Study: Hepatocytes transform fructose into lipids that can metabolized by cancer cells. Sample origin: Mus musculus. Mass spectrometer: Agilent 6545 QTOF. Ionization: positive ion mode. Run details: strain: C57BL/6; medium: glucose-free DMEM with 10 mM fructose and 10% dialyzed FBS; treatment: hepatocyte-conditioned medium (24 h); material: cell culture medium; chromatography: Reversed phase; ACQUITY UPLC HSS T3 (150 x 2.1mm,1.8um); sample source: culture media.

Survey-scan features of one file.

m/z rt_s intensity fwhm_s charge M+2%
1452.7 37 4.2e2 11 - -
716.4 37 2.9e2 4 - -
412.9 40 3.0e2 4 - -
1254.7 40 2.9e2 6 - -
390.9 44 3.8e2 17 - -
848.5 46 3.7e2 8 - -
487.4 47 3.5e2 4 - -
804.5 47 3.2e2 15 - -
1254.7 49 3.0e2 13 - -
880.8 49 3.6e2 12 - -
760.5 49 3.6e2 37 - -
412.9 49 3.1e2 4 - -
242.9 50 3.7e2 2 - -
487.4 53 4.8e2 8 - -
1496.6 55 3.7e2 38 - -
1452.7 56 2.8e2 12 - -
440.9 57 4.8e2 29 - -
848.5 59 2.9e2 7 - -
880.8 61 3.1e2 4 - -
412.9 61 3.7e2 10 - -
1650.6 61 2.8e2 3 - -
487.4 63 3.2e2 4 - -
716.4 64 3.4e2 8 - -
566.8 67 3.6e2 9 - -
848.5 68 3.0e2 6 - -
390.9 68 4.6e2 21 - -
1452.7 69 3.1e2 5 - -
412.9 71 3.3e2 7 - -
242.9 71 3.2e2 10 - -
202.9 72 4.7e2 18 - -
1100.3 77 4.4e2 3 - -
804.5 77 3.6e2 24 - -
1347.2 78 3.9e2 2 - -
325.1 78 4.5e2 4 - -
565.3 78 3.2e2 4 - -
370.2 79 5.8e2 4 - -
282.3 79 5.1e2 13 - -
179.0 79 4.7e2 2 - -
1501.2 79 3.1e2 3 - -
225.2 79 4.7e2 4 - -
199.1 80 5.9e2 6 - -
233.1 80 5.4e2 5 - -
156.1 80 5.3e2 5 - -
174.1 80 4.8e2 6 - -
157.1 80 2.8e2 2 - -
158.1 81 5.2e2 3 - -
365.2 81 4.3e2 2 - -
229.1 81 4.1e2 4 - -
303.2 81 3.8e2 2 - -
201.1 81 3.8e2 4 - -
206.1 81 3.7e2 5 - -
305.1 81 3.5e2 3 - -
265.2 81 2.5e2 4 - -
188.1 81 5.3e2 4 - -
309.1 81 4.2e2 2 - -
212.1 81 4.2e2 4 - -
209.1 81 4.0e2 6 - -
254.2 81 3.7e2 2 - -
201.2 81 3.5e2 5 - -
716.4 81 3.3e2 15 - -
237.1 81 2.9e2 2 - -
301.2 82 5.5e2 2 - -
208.1 82 5.4e2 3 - -
156.1 82 5.2e2 3 - -
155.1 82 5.1e2 3 - -
267.2 82 5.1e2 10 - -
181.1 82 4.8e2 10 - -
238.2 82 4.5e2 3 - -
446.3 82 4.5e2 3 - -
599.4 82 4.5e2 4 - -
172.1 82 4.5e2 3 - -
198.2 82 4.4e2 2 - -
200.1 82 4.3e2 4 - -
353.1 82 4.3e2 8 - -
209.1 82 4.3e2 8 - -
652.4 82 4.2e2 5 - -
213.1 82 3.7e2 6 - -
170.1 82 3.5e2 4 - -
184.1 82 3.3e2 2 - -
190.1 82 2.7e2 2 - -
187.1 82 5.9e2 2 - -
216.1 82 5.3e2 3 - -
181.1 82 4.9e2 7 - -
224.1 82 4.2e2 4 - -
201.1 82 4.1e2 3 - -
211.1 82 3.9e2 3 - -
198.1 82 3.1e2 3 - -
161.1 82 3.1e2 5 - -
550.3 82 3.1e2 5 - -
236.1 82 2.6e2 3 - -
179.1 83 5.8e2 3 - -
407.2 83 4.9e2 4 - -
222.2 83 4.1e2 4 - -
197.1 83 4.1e2 4 - -
207.1 83 3.7e2 9 - -
191.1 83 3.3e2 4 - -
157.1 83 3.2e2 5 - -
237.2 83 3.1e2 4 - -
521.3 83 5.9e2 9 - -
477.3 83 5.8e2 7 - -
613.3 83 5.1e2 4 - -
341.1 83 4.3e2 4 - -
168.1 83 3.9e2 3 - -
451.2 83 3.6e2 4 - -
226.2 83 3.5e2 4 - -
421.2 83 2.4e2 3 - -
300.2 84 5.8e2 5 - -
565.4 84 4.8e2 7 - -
490.3 84 2.8e2 5 - -
197.2 84 5.8e2 4 - -
467.2 84 4.4e2 4 - -
506.3 84 4.0e2 4 - -
362.2 84 3.6e2 3 - -
423.2 85 5.7e2 5 - -
251.1 85 2.8e2 5 - -
309.2 85 2.5e2 4 - -
430.9 85 5.0e2 3 - -
150.1 85 5.0e2 2 - -
211.1 85 4.6e2 7 - -
385.2 85 4.3e2 2 - -
462.3 85 4.0e2 5 - -
225.2 85 3.1e2 6 - -
249.1 86 5.5e2 4 - -
516.0 86 4.8e2 2 - -
206.2 86 4.3e2 6 - -
848.5 86 3.8e2 5 - -
459.3 86 3.8e2 7 - -
242.1 86 2.7e2 3 - -
247.1 87 5.9e2 4 - -
768.5 87 4.7e2 2 - -
315.3 87 4.6e2 6 - -
249.1 87 4.1e2 2 - -
374.2 87 3.5e2 5 - -
289.1 88 5.4e2 4 - -
446.3 88 2.9e2 3 - -
358.2 88 5.7e2 13 - -
230.2 88 4.7e2 4 - -
372.2 88 4.7e2 8 - -
233.1 88 4.6e2 6 - -
231.1 89 5.5e2 5 - -
402.3 89 5.2e2 11 - -
303.1 89 3.6e2 2 - -
259.1 89 3.9e2 7 - -
246.1 89 3.7e2 3 - -
286.9 90 4.6e2 3 - -
205.1 90 4.3e2 15 - -
294.2 92 4.8e2 6 - -
193.1 92 4.0e2 5 - -
153.1 92 4.4e2 5 - -
249.1 93 4.4e2 11 - -
300.7 93 5.2e2 3 - -
314.2 93 3.7e2 6 - -
194.1 93 3.5e2 4 - -
434.8 93 3.4e2 3 - -
456.8 94 3.8e2 3 - -
660.8 94 3.9e2 6 - -
334.7 94 3.4e2 3 - -
287.1 95 5.5e2 8 - -
576.4 95 4.3e2 3 - -
216.1 95 3.8e2 9 - -
632.8 95 3.2e2 5 - -
238.1 96 5.8e2 7 - -
237.1 96 5.1e2 3 - -
670.4 96 3.8e2 5 - -
610.8 96 3.6e2 4 - -
234.1 97 4.7e2 6 - -
206.2 97 4.2e2 5 - -
431.2 97 5.4e2 9 - -
257.1 97 4.3e2 8 - -
434.9 97 3.6e2 7 - -
167.2 97 2.8e2 5 - -
197.1 98 5.4e2 6 - -
814.8 98 4.3e2 19 - -
200.0 98 4.0e2 4 - -
185.1 98 3.3e2 2 - -
349.1 98 5.6e2 5 - -
321.1 98 4.5e2 3 - -
570.3 98 3.5e2 2 - -
528.4 98 2.7e2 3 - -
236.9 99 4.7e2 9 - -
412.9 99 3.5e2 5 - -
193.1 99 3.3e2 5 - -
159.1 100 5.0e2 5 - -
251.1 100 4.7e2 7 - -
251.2 100 3.6e2 6 - -
225.1 100 3.3e2 5 - -
278.2 101 4.8e2 6 - -
892.5 102 3.0e2 9 - -
310.2 103 4.7e2 4 - -
265.1 103 3.0e2 4 - -
1012.7 103 3.0e2 4 - -
222.1 104 3.9e2 9 - -
990.7 104 4.7e2 12 - -
227.2 105 4.6e2 6 - -
244.2 105 3.8e2 3 - -
968.8 105 5.8e2 97 - -
668.5 105 4.4e2 16 - -
332.2 105 4.2e2 4 - -
209.2 106 5.0e2 8 - -
265.1 106 4.8e2 5 - -
